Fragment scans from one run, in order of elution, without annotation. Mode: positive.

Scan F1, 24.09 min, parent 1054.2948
* 355.0692=100
* 429.0883=96
* 1054.2946=86
* 221.0832=42
* 356.0687=38
* 503.1063=34
* 281.0501=31
* 369.1228=23
* 430.0866=16
* 357.0653=16
* 504.1071=16
* 577.1251=15
* 1039.2678=14
* 489.0600=14
* 295.1035=14
* 578.1263=12
* 1037.2590=11
* 506.0997=11
* 370.1422=11
* 147.0639=9
* 505.1087=9
* 283.0492=9
* 222.0862=8
* 431.0874=8
* 282.0546=8
* 282.9943=8
* 814.6028=7
* 445.1169=6
* 296.1061=6
* 445.1400=5
* 503.0076=5
* 343.0099=4
* 1047.4192=4
* 277.1092=4
* 341.0182=4
* 491.0470=4

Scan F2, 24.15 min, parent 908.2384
* 355.0691=100
* 281.0501=38
* 341.0164=36
* 356.0696=35
* 73.0465=26
* 357.0652=25
* 429.0870=23
* 371.0995=21
* 223.0633=19
* 266.9987=18
* 147.0637=13
* 297.0805=12
* 282.0524=9
* 267.9982=9
* 342.0209=8
* 283.0443=6
* 224.0630=6
* 372.1012=6
* 373.1011=6
* 431.0829=6
* 430.0847=6
* 225.0579=5
* 252.9833=5
* 417.0383=5
* 491.0449=4
* 447.1189=4
* 521.9502=4
* 358.0643=4
* 205.1565=4
* 281.2736=4
* 312.9977=4
* 345.0096=3
* 221.0790=3
* 652.5158=3
* 281.2446=3
* 326.9652=3

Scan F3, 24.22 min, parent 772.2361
* 312.9448=100
* 186.2214=51
* 251.0933=34
* 117.0929=28
* 654.9410=20
* 356.0752=16
* 494.4240=15
* 281.0517=14
* 179.1439=13

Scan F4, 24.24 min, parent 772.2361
* 772.2415=100
* 341.0124=46
* 281.0527=24
* 448.2122=14
* 415.2627=4
* 329.2300=3
* 513.2604=2

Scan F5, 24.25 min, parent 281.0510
* 281.0511=100
* 265.0193=64
* 266.0212=20
* 267.0208=13
* 73.0465=12
* 248.9888=10
* 89.0578=9
* 209.0266=8
* 69.0691=6
* 207.0264=5
* 249.9933=4
* 265.9050=3
* 57.0707=3
* 133.0858=3
* 179.0036=3
* 87.0434=2
* 135.0794=2
* 266.9941=1

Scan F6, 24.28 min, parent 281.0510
* 281.0508=100
* 265.0192=40
* 73.0467=30
* 89.0579=14
* 267.0179=12
* 207.0313=8
* 248.9859=8
* 266.0198=7
* 194.9770=5
* 71.0865=3
* 255.1247=1

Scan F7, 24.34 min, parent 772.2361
* 73.0471=100
* 169.1007=59
* 81.0685=57
* 281.0520=33
* 74.0458=32
* 266.9987=31
* 178.0569=28
* 326.9642=21
* 264.2303=21
* 207.0305=19
* 327.0013=19
* 460.9523=15
* 400.9876=7
* 681.5487=5
* 392.2141=5
* 169.1569=2

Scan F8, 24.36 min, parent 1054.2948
* 355.0683=100
* 1054.2944=46
* 429.0882=43
* 221.0831=33
* 281.0499=32
* 504.1052=26
* 503.1064=25
* 295.1031=21
* 356.0694=18
* 505.1049=13
* 431.0855=9
* 222.0796=9
* 282.0507=9
* 430.0830=8
* 578.1243=8
* 207.0310=7
* 357.0652=6
* 579.1282=6
* 298.9993=6
* 341.0144=5
* 432.0681=4
* 521.1294=4
* 577.1301=3
* 1041.2684=3
* 415.0412=3
* 73.0473=3
* 1022.2322=3
* 139.0358=3
* 461.9438=3
* 505.4336=3
* 355.7598=3
* 1040.2783=3
* 283.0435=3
* 507.1120=3
* 296.1020=3
* 355.0221=3

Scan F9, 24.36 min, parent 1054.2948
* 355.0699=100
* 221.0840=98
* 281.0508=72
* 207.0314=39
* 341.0164=38
* 147.0654=32
* 356.0713=25
* 429.0871=24
* 357.0680=24
* 282.0501=17
* 415.0368=15
* 504.1058=15
* 430.0900=14
* 503.1064=13
* 73.0468=13
* 283.0492=11
* 223.0877=10
* 208.0317=10
* 295.1027=9
* 297.0970=9
* 359.0161=7
* 343.0135=7
* 342.0171=7
* 149.0442=7
* 222.0862=7
* 149.0614=6
* 369.1242=6
* 371.1156=6
* 150.0610=6
* 266.9950=5
* 431.0859=5
* 344.0144=5
* 505.0994=5
* 724.5441=4
* 209.0301=4
* 268.2964=3

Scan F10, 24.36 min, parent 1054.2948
* 73.0470=100
* 221.0832=64
* 281.0501=61
* 147.0653=47
* 341.0172=34
* 207.0314=28
* 355.0699=25
* 266.9995=16
* 148.0646=14
* 222.0853=11
* 282.0518=10
* 400.9852=10
* 429.0897=9
* 326.9666=8
* 357.0682=8
* 149.0618=8
* 356.0738=8
* 343.0134=8
* 342.0184=7
* 401.9874=6
* 283.0527=6
* 415.0377=6
* 208.0322=5
* 295.1022=5
* 285.0450=4
* 296.1053=4
* 268.9944=3
* 268.0009=3
* 467.0600=3
* 340.9648=3
* 402.9796=2
* 249.2545=2
* 209.0307=2
* 475.0001=2
* 223.0809=2
* 399.0055=2

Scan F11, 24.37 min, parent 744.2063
* 281.0512=100
* 503.1056=76
* 744.2057=69
* 429.0873=55
* 504.1086=35
* 355.0686=31
* 221.0831=31
* 282.0514=29
* 430.0897=25
* 283.0486=23
* 505.1050=21
* 341.0168=18
* 356.0704=14
* 147.0651=13
* 342.0150=11
* 73.0470=10
* 207.0320=10
* 431.0883=9
* 415.0366=8
* 295.1023=8
* 357.0670=8
* 506.1047=7
* 369.1208=6
* 296.1037=6
* 222.0853=5
* 416.0432=5
* 148.0652=4
* 370.1197=4
* 417.0473=3
* 372.0991=3
* 415.0735=3
* 223.0806=2
* 139.1493=2
* 341.0534=2
* 535.0430=2
* 432.0838=2

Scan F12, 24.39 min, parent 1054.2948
* 355.0689=100
* 281.0507=85
* 221.0835=56
* 73.0468=43
* 429.0872=42
* 356.0696=39
* 341.0162=32
* 295.1028=31
* 415.0342=24
* 207.0327=23
* 343.0167=21
* 147.0656=19
* 430.0863=17
* 357.0686=17
* 283.0488=16
* 222.0851=15
* 417.0327=12
* 282.0523=11
* 431.0894=10
* 223.0806=9
* 504.1051=8
* 342.0141=8
* 208.0340=7
* 416.0317=7
* 148.0673=6
* 369.1235=5
* 267.9959=4
* 358.0699=4
* 506.1095=4
* 503.1083=3
* 297.0979=3
* 924.9084=3
* 339.0387=3
* 413.0535=2
* 370.1154=2
* 563.0682=2

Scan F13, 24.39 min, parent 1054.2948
* 73.0471=100
* 221.0835=62
* 281.0497=53
* 207.0312=52
* 341.0176=39
* 147.0652=34
* 266.9982=34
* 355.0697=26
* 342.0193=21
* 222.0813=13
* 356.0706=13
* 416.0325=10
* 282.0514=9
* 327.9661=8
* 148.0649=7
* 268.0006=6
* 326.9748=6
* 357.0679=5
* 415.0332=5
* 208.0314=5
* 149.0452=4
* 400.9824=4
* 475.0031=4
* 463.9483=4
* 301.9633=3
* 248.9865=3
* 283.0464=3
* 335.2155=3
* 225.0415=3
* 340.6719=3
* 282.1270=3
* 594.5240=3
* 431.0929=2
* 401.9813=2
* 417.0243=2
* 83.0849=2

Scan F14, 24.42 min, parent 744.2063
* 281.0501=100
* 341.0165=84
* 147.0654=45
* 73.0471=36
* 221.0827=33
* 207.0327=28
* 342.0176=26
* 282.0519=23
* 355.0718=20
* 415.0368=19
* 343.0148=17
* 356.0711=13
* 266.9964=13
* 326.9644=13
* 357.0687=10
* 327.9647=10
* 283.0470=10
* 222.0862=9
* 208.0312=8
* 148.0680=8
* 324.9849=8
* 284.0475=8
* 267.9996=7
* 223.0650=7
* 209.0311=6
* 328.9601=5
* 57.0330=5
* 325.9835=5
* 207.0656=5
* 429.0887=4
* 417.0290=4
* 74.0481=4
* 225.0423=4
* 475.0034=4
* 416.0401=4
* 267.0380=3

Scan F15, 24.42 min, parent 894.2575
* 371.1011=100
* 355.0686=70
* 429.0893=37
* 372.1011=36
* 445.1182=31
* 281.0522=17
* 446.1226=16
* 430.0879=15
* 373.0993=13
* 356.0711=13
* 431.0865=12
* 503.1097=10
* 447.1169=9
* 341.0187=8
* 357.0676=8
* 73.0470=7
* 374.0990=7
* 415.0695=7
* 223.0616=6
* 282.0511=6
* 894.2578=6
* 221.0834=6
* 504.1061=5
* 343.0736=5
* 341.0593=4
* 519.1381=4
* 520.1348=4
* 269.0383=4
* 505.1132=3
* 415.0333=3
* 299.0824=3
* 268.0336=3
* 268.8614=3
* 597.4863=3
* 507.9758=3
* 416.0398=3

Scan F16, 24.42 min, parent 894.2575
* 355.0699=100
* 341.0181=82
* 356.0689=44
* 281.0518=34
* 357.0703=28
* 73.0473=28
* 266.9984=25
* 223.0623=21
* 147.0654=21
* 429.0904=20
* 342.0162=17
* 371.0991=15
* 415.0348=14
* 282.0542=14
* 343.0165=13
* 267.9971=13
* 207.0316=10
* 359.0683=10
* 430.0842=9
* 148.0690=7
* 283.0482=6
* 267.0310=6
* 74.0469=5
* 326.9659=5
* 243.2130=5
* 299.0835=5
* 531.3749=4
* 372.1003=4
* 208.0304=4
* 373.1011=3
* 221.0864=3
* 149.0611=3
* 599.4919=3
* 416.0319=3
* 567.4536=3
* 268.0666=3

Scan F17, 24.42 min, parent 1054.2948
* 355.0704=100
* 1054.2939=73
* 429.0880=42
* 503.1079=33
* 221.0824=31
* 356.0706=29
* 295.1027=19
* 504.1066=18
* 281.0508=18
* 357.0661=15
* 505.0982=15
* 282.0497=14
* 577.1221=13
* 431.0882=11
* 415.0333=10
* 799.1739=8
* 1040.2719=8
* 430.0869=7
* 207.0361=6
* 579.1104=5
* 1041.2688=5
* 477.0019=5
* 1039.2677=5
* 369.1250=4
* 223.0819=4
* 417.0319=4
* 296.0986=4
* 594.5137=4
* 801.1790=4
* 506.1057=3
* 489.0595=3
* 222.0851=3
* 1037.2615=3

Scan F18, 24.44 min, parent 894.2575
* 355.0693=100
* 341.0193=67
* 281.0507=64
* 356.0700=53
* 73.0468=52
* 223.0632=33
* 343.0157=22
* 266.9995=22
* 342.0172=21
* 429.0893=19
* 147.0662=18
* 282.0510=14
* 415.0355=14
* 371.0986=13
* 297.0804=13
* 357.0737=12
* 430.0862=9
* 372.1018=8
* 283.0463=8
* 358.0703=7
* 267.0348=7
* 221.0849=6
* 328.9663=6
* 224.0641=6
* 185.1297=6
* 324.9827=6
* 147.0996=5
* 344.0150=4
* 318.2824=4
* 207.0309=4
* 148.0638=4
* 326.9695=4
* 416.0370=3
* 705.4033=3
* 89.0578=3
* 284.0443=3

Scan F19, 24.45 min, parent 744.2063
* 73.0470=100
* 281.0506=89
* 147.0650=85
* 341.0160=59
* 326.9648=35
* 283.0511=30
* 221.0835=22
* 355.0680=22
* 266.9946=18
* 207.0309=18
* 343.0179=18
* 327.9659=14
* 415.0327=13
* 416.0330=12
* 268.0009=11
* 104.9994=11
* 222.0835=7
* 148.0652=7
* 208.0342=7
* 342.0148=7
* 55.0554=7
* 357.0645=7
* 282.0485=6
* 386.9697=6
* 60.0450=6
* 431.0839=5
* 57.0703=5
* 462.9527=4
* 390.2261=4
* 268.9914=4
* 101.0971=4
* 460.9877=4
* 74.0512=4
* 416.2513=4
* 474.9995=4
* 374.9809=3

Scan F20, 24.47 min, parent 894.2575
* 355.0693=100
* 341.0172=63
* 281.0504=56
* 73.0468=48
* 356.0701=41
* 357.0658=27
* 266.9986=26
* 282.0506=22
* 429.0877=17
* 221.0834=16
* 283.0484=15
* 147.0656=13
* 342.0197=12
* 430.0845=11
* 207.0333=10
* 267.9954=10
* 343.0136=8
* 284.0492=8
* 371.1024=7
* 267.0348=7
* 268.9926=7
* 297.0847=6
* 81.0296=5
* 95.0853=5
* 326.9639=5
* 415.0387=5
* 416.0316=5
* 209.0459=5
* 224.0640=4
* 373.0930=4
* 372.1007=4
* 355.0265=4
* 309.0789=4
* 328.9653=4
* 208.0319=4
* 223.0650=4

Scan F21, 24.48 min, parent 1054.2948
* 73.0470=100
* 147.0656=73
* 281.0506=67
* 207.0318=60
* 221.0829=57
* 355.0715=27
* 342.0171=25
* 341.0164=23
* 222.0850=21
* 267.0001=17
* 283.0511=17
* 326.9655=16
* 148.0636=15
* 356.0695=12
* 357.0656=11
* 74.0456=11
* 267.9977=10
* 343.0135=8
* 208.0302=7
* 432.0841=6
* 282.0518=6
* 75.0428=5
* 415.0340=4
* 83.0841=4
* 121.1016=4
* 224.0837=4
* 105.0150=3
* 301.9340=3
* 295.1002=3
* 463.9396=3
* 59.0300=3
* 325.9859=3
* 401.9862=3
* 867.6418=3
* 624.5312=2
* 356.0288=2

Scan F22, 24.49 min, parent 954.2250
* 371.1004=100
* 355.0679=72
* 954.2216=45
* 429.0878=44
* 445.1190=37
* 372.1017=33
* 356.0685=32
* 430.0878=18
* 281.0507=16
* 447.1171=13
* 357.0675=12
* 341.0528=12
* 431.0855=11
* 373.0975=11
* 446.1172=10
* 503.1043=9
* 297.0813=8
* 341.0181=7
* 415.0356=6
* 73.0465=6
* 343.0550=6
* 416.0700=6
* 415.0684=6
* 489.0522=5
* 505.1039=5
* 298.0805=5
* 489.0882=5
* 221.0819=4
* 564.0654=4
* 342.0183=4
* 448.0960=4
* 519.1329=4
* 417.0732=3
* 504.1049=3
* 429.0332=3
* 342.0533=3

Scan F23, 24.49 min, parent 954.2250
* 355.0689=100
* 341.0167=52
* 281.0500=48
* 356.0702=37
* 73.0468=22
* 429.0874=21
* 266.9983=21
* 147.0650=18
* 342.0178=15
* 371.0989=13
* 223.0625=13
* 357.0673=13
* 282.0495=10
* 343.0145=10
* 283.0490=10
* 415.0330=9
* 221.0823=8
* 207.0312=8
* 431.0875=8
* 224.0626=7
* 430.0890=7
* 341.0502=6
* 267.9987=6
* 372.1015=6
* 297.0804=5
* 327.9647=4
* 373.0979=4
* 416.0326=4
* 549.0196=3
* 400.9821=3
* 284.0487=3
* 149.0629=3
* 415.0659=3
* 417.0352=2
* 342.0538=2
* 401.9833=2

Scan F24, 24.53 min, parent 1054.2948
* 355.0682=100
* 1054.2917=92
* 503.1073=67
* 221.0831=40
* 429.0888=35
* 281.0506=33
* 357.0692=28
* 504.1058=27
* 295.1042=23
* 577.1254=22
* 430.0893=22
* 356.0694=22
* 578.1187=14
* 369.1190=11
* 343.0204=10
* 1038.2643=8
* 505.1044=8
* 415.0336=7
* 1021.2276=6
* 223.0628=6
* 418.0756=5
* 651.1285=5
* 919.7617=5
* 1040.2646=5
* 667.5226=5
* 536.9701=5
* 566.0718=4
* 579.1256=4
* 371.1154=4
* 373.1142=4
* 266.9974=3
* 222.0846=3
* 431.0928=3
* 506.1052=3
* 341.0124=3
* 207.0308=3

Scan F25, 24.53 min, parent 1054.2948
* 73.0471=100
* 281.0506=87
* 221.0835=84
* 207.0320=62
* 147.0652=53
* 341.0183=38
* 355.0681=32
* 342.0176=28
* 222.0865=25
* 266.9990=25
* 343.0160=15
* 326.9654=13
* 282.0518=13
* 415.0343=11
* 209.0267=11
* 208.0325=8
* 74.0491=7
* 357.0684=7
* 400.9828=7
* 356.0686=7
* 283.0490=6
* 149.0672=6
* 223.0858=6
* 402.9785=5
* 324.9887=4
* 148.0665=4
* 149.0449=3
* 654.9386=3
* 268.9734=3
* 59.0604=3
* 268.9990=3
* 221.0390=3
* 389.2615=3
* 75.0429=3
* 328.9610=2
* 419.3776=2

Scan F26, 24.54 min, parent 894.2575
* 355.0691=100
* 371.0995=59
* 373.0991=59
* 429.0893=43
* 446.1202=36
* 430.0881=31
* 281.0516=31
* 372.1030=29
* 341.0555=27
* 431.0855=26
* 297.0805=25
* 519.1345=20
* 341.0157=17
* 503.1054=15
* 504.1079=13
* 267.0298=12
* 282.0535=11
* 225.0570=11
* 447.1194=10
* 416.0741=10
* 375.0968=10
* 209.0480=10
* 460.9432=9
* 522.1312=9
* 505.1043=9
* 415.0703=8
* 416.0328=8
* 374.1000=8
* 491.0919=7
* 608.9905=7
* 342.0256=7
* 356.0730=7
* 445.1226=6
* 326.9583=6
* 343.0745=5
* 777.0131=5

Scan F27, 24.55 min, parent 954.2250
* 355.0689=100
* 371.1011=92
* 372.1008=65
* 954.2222=58
* 429.0891=54
* 445.1186=48
* 356.0699=34
* 431.0852=27
* 341.0159=24
* 430.0888=24
* 281.0492=23
* 446.1200=21
* 503.1059=21
* 297.0821=20
* 341.0544=18
* 357.0661=18
* 223.0631=15
* 373.0975=14
* 282.0493=14
* 447.1174=13
* 504.1075=13
* 415.0760=12
* 298.0818=10
* 519.1351=10
* 448.1194=7
* 489.0596=7
* 221.0832=7
* 521.1396=6
* 374.0977=6
* 489.0907=6
* 343.0496=6
* 415.0298=6
* 283.0627=6
* 299.0594=5
* 491.0859=5
* 342.0157=5

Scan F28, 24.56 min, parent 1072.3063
* 355.0692=100
* 341.0171=37
* 281.0502=30
* 356.0720=28
* 371.1010=28
* 429.0876=26
* 357.0673=18
* 430.0890=11
* 372.1022=10
* 415.0343=9
* 73.0474=8
* 282.0522=8
* 147.0652=8
* 221.0859=8
* 342.0194=7
* 431.0845=7
* 445.1176=6
* 266.9998=5
* 283.0469=5
* 446.1227=5
* 373.0963=5
* 416.0374=4
* 297.0799=4
* 358.0702=4
* 343.0142=4
* 223.0653=3
* 148.0666=3
* 74.0456=3
* 298.0809=3
* 503.1071=3
* 223.0810=3
* 69.0698=2
* 326.9704=2
* 432.0869=2
* 59.0500=2
* 208.0369=2

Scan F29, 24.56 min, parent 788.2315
* 371.1020=100
* 355.0688=96
* 356.0712=68
* 788.2288=49
* 429.0852=45
* 357.0721=36
* 489.0531=31
* 373.0971=30
* 281.0491=30
* 372.1039=29
* 415.0371=26
* 223.0614=25
* 297.0815=24
* 430.0865=20
* 461.0225=19
* 549.0168=18
* 221.0845=18
* 431.0825=18
* 446.1208=16
* 445.1170=16
* 386.9694=15
* 207.0324=15
* 433.0675=14
* 447.9688=14
* 416.0372=13
* 448.0965=13
* 461.9868=11
* 358.0839=11
* 267.0000=11
* 491.0492=10
* 521.0211=10
* 490.0556=9
* 358.0673=9
* 448.9595=8
* 416.0748=8
* 418.0096=8

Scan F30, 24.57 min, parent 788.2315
* 355.0697=100
* 73.0472=63
* 223.0625=47
* 281.0501=44
* 356.0686=39
* 267.0003=39
* 341.0174=38
* 400.9841=36
* 357.0671=33
* 147.0651=23
* 221.0825=23
* 343.0168=17
* 282.0491=16
* 342.0154=15
* 283.0499=12
* 429.0883=11
* 461.9497=11
* 415.0351=11
* 267.9987=11
* 431.0864=10
* 267.0355=10
* 207.0313=9
* 446.9665=9
* 74.0501=8
* 268.9938=8
* 401.9846=8
* 358.0659=7
* 75.0429=7
* 326.9969=7
* 326.9660=6
* 149.0412=6
* 153.0890=6
* 416.0385=6
* 208.0328=6
* 447.9739=6
* 371.1022=6

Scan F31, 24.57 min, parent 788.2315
* 73.0470=100
* 266.9998=37
* 281.0495=37
* 207.0319=24
* 147.0658=19
* 74.0489=13
* 221.0828=13
* 223.0653=11
* 282.0494=10
* 341.0160=9
* 326.9656=9
* 400.9861=8
* 386.9642=8
* 283.0489=6
* 59.0489=6
* 329.9575=5
* 355.0694=5
* 326.9866=5
* 328.0016=5
* 268.9943=4
* 149.0606=4
* 534.9684=4
* 208.0305=4
* 265.0173=4
* 401.9856=4
* 460.9812=4
* 404.9846=3
* 178.9852=3
* 267.9968=3
* 400.0003=3
* 193.0150=3
* 535.9648=3
* 372.9912=3
* 446.9284=3
* 253.0184=3
* 324.9883=2

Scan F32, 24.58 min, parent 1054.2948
* 355.0701=100
* 1054.2960=70
* 281.0494=62
* 429.0890=55
* 503.1042=45
* 221.0843=41
* 356.0704=37
* 504.1072=29
* 431.0828=22
* 207.0313=20
* 430.0898=14
* 357.0668=9
* 222.0833=8
* 505.1128=8
* 579.1300=8
* 577.1292=8
* 297.1081=8
* 578.1259=7
* 1037.2574=6
* 415.0292=5
* 1038.2780=5
* 147.0657=5
* 489.0506=5
* 283.0467=5
* 1040.9946=5
* 391.3546=5
* 282.0495=5
* 358.0736=5
* 341.0240=4
* 742.1882=4
* 506.0981=4
* 296.1043=4
* 369.1202=4
* 815.2159=4
* 342.0128=4
* 507.1776=4

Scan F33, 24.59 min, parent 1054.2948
* 73.0472=100
* 207.0317=75
* 281.0518=75
* 221.0838=65
* 147.0656=61
* 341.0169=43
* 355.0683=40
* 266.9994=28
* 282.0522=26
* 356.0702=23
* 222.0851=23
* 342.0211=21
* 326.9655=17
* 148.0665=16
* 74.0462=14
* 400.9846=14
* 283.0483=13
* 223.0813=12
* 415.0355=9
* 75.0439=7
* 208.0363=7
* 357.0717=6
* 327.9664=6
* 149.0429=5
* 343.0121=5
* 209.0259=4
* 284.0453=4
* 250.9663=4
* 401.9892=3
* 430.0851=3
* 359.0649=3
* 402.9833=3
* 460.9437=3
* 432.0895=2
* 339.0362=2
* 268.9782=2

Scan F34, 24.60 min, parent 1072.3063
* 73.0471=100
* 355.0683=62
* 266.9989=57
* 341.0181=30
* 281.0519=22
* 147.0655=21
* 342.0186=18
* 356.0684=14
* 207.0322=14
* 221.0830=13
* 149.0434=11
* 429.0894=9
* 267.9987=9
* 223.0640=9
* 74.0455=8
* 282.0523=7
* 283.0474=7
* 87.0622=6
* 265.0172=6
* 285.0448=5
* 160.1638=5
* 343.0168=5
* 87.0450=5
* 117.0903=3
* 403.9864=3
* 329.9614=3
* 505.0997=3
* 374.1070=3
* 325.9851=3
* 400.9850=3
* 298.0802=3
* 324.9877=3
* 207.0658=3
* 250.9685=2
* 489.0530=2
* 239.0029=2

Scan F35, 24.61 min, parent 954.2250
* 73.0471=100
* 267.0000=43
* 281.0493=27
* 355.0702=19
* 147.0657=17
* 207.0318=14
* 267.9990=14
* 341.0172=14
* 342.0156=13
* 356.0696=10
* 221.0850=9
* 74.0489=9
* 268.9951=8
* 282.0507=7
* 343.0161=7
* 324.9837=7
* 326.9654=7
* 148.0665=5
* 283.0505=5
* 223.0624=5
* 75.0445=4
* 341.0536=4
* 400.9803=3
* 248.9862=3
* 326.9841=2
* 430.0906=2
* 208.0294=2
* 267.0362=2
* 222.0837=2
* 71.0853=2
* 309.1430=2
* 173.1306=2

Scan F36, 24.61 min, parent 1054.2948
* 355.0697=100
* 1054.2917=84
* 281.0497=64
* 429.0864=57
* 356.0724=43
* 221.0841=41
* 430.0870=32
* 503.1035=26
* 577.1241=22
* 295.1036=22
* 504.1097=16
* 578.1315=13
* 1038.2679=12
* 283.0504=12
* 73.0466=11
* 357.0693=10
* 147.0646=8
* 1037.2734=8
* 1045.6692=8
* 506.0981=8
* 415.0344=6
* 358.0705=6
* 369.1210=6
* 372.1029=5
* 282.0543=5
* 505.1057=5
* 489.0530=5
* 265.0175=5
* 432.0843=5
* 207.0329=4
* 371.1160=4
* 1040.2552=4
* 431.0874=4
* 416.0382=4
* 725.1609=4
* 905.8597=3

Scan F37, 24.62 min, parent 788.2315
* 355.0701=100
* 371.1008=71
* 357.0656=61
* 788.2297=54
* 356.0674=35
* 429.0890=34
* 489.0555=30
* 431.0864=28
* 372.1015=27
* 282.0504=24
* 147.0650=18
* 281.0467=18
* 460.9467=18
* 373.0960=16
* 73.0463=16
* 432.9906=15
* 400.9810=13
* 327.0005=13
* 326.9654=13
* 327.0409=13
* 344.0309=13
* 415.0700=13
* 430.0853=13
* 266.9958=12
* 460.9876=11
* 712.1095=9
* 59.0476=9
* 520.4935=8
* 386.9625=8
* 335.2926=8
* 117.0900=8
* 445.1156=8
* 448.1047=7
* 416.0338=7
* 111.1152=7
* 358.0831=6

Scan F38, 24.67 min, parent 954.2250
* 371.0998=100
* 355.0687=76
* 445.1192=54
* 429.0895=49
* 372.1000=47
* 373.0981=34
* 446.1193=33
* 954.2217=24
* 341.0166=24
* 356.0692=24
* 297.0810=22
* 415.0707=21
* 341.0536=17
* 520.1379=16
* 430.0898=16
* 357.0795=15
* 281.0510=13
* 284.0669=12
* 375.1069=10
* 73.0467=10
* 223.0619=10
* 431.0890=10
* 415.0367=9
* 266.9991=8
* 491.0508=8
* 432.2777=8
* 505.1019=7
* 342.0536=7
* 489.0907=7
* 416.0320=7
* 312.2984=7
* 475.9987=7
* 447.1163=7
* 490.0882=7
* 358.0873=6
* 625.0871=6

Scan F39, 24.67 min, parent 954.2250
* 73.0469=100
* 266.9991=36
* 281.0511=31
* 341.0181=27
* 147.0654=19
* 267.9999=11
* 355.0694=11
* 207.0314=11
* 268.9948=8
* 282.0519=8
* 342.0215=6
* 208.0357=5
* 356.0677=5
* 223.0677=5
* 74.0491=5
* 401.9843=4
* 343.0159=4
* 283.0467=4
* 191.1774=3
* 416.0609=3
* 148.0654=3
* 327.9636=3
* 265.0168=3
* 109.1012=3
* 195.0115=3
* 359.3475=2
* 227.0564=2
* 460.9521=2

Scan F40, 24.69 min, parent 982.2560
* 371.0999=100
* 372.1015=63
* 281.0506=45
* 445.1175=38
* 446.1221=27
* 415.0340=23
* 223.0623=21
* 355.0717=21
* 341.0186=17
* 282.0496=16
* 519.1368=16
* 430.0854=13
* 69.0445=13
* 429.0875=12
* 875.9163=11
* 432.0825=10
* 283.0901=10
* 431.0854=10
* 448.1116=9
* 522.1343=9
* 982.2612=9
* 224.0620=7
* 254.1441=7
* 447.1133=7
* 521.1317=6
* 373.1007=6
* 594.0601=6
* 645.0267=5
* 375.0750=5
* 341.0508=5
* 549.0562=5
* 503.1033=4
* 300.0842=4
* 372.7463=4
* 943.9558=3
* 85.1016=3

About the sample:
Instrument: 6545 Q-TOF LC/MS
This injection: run type: blank
Study: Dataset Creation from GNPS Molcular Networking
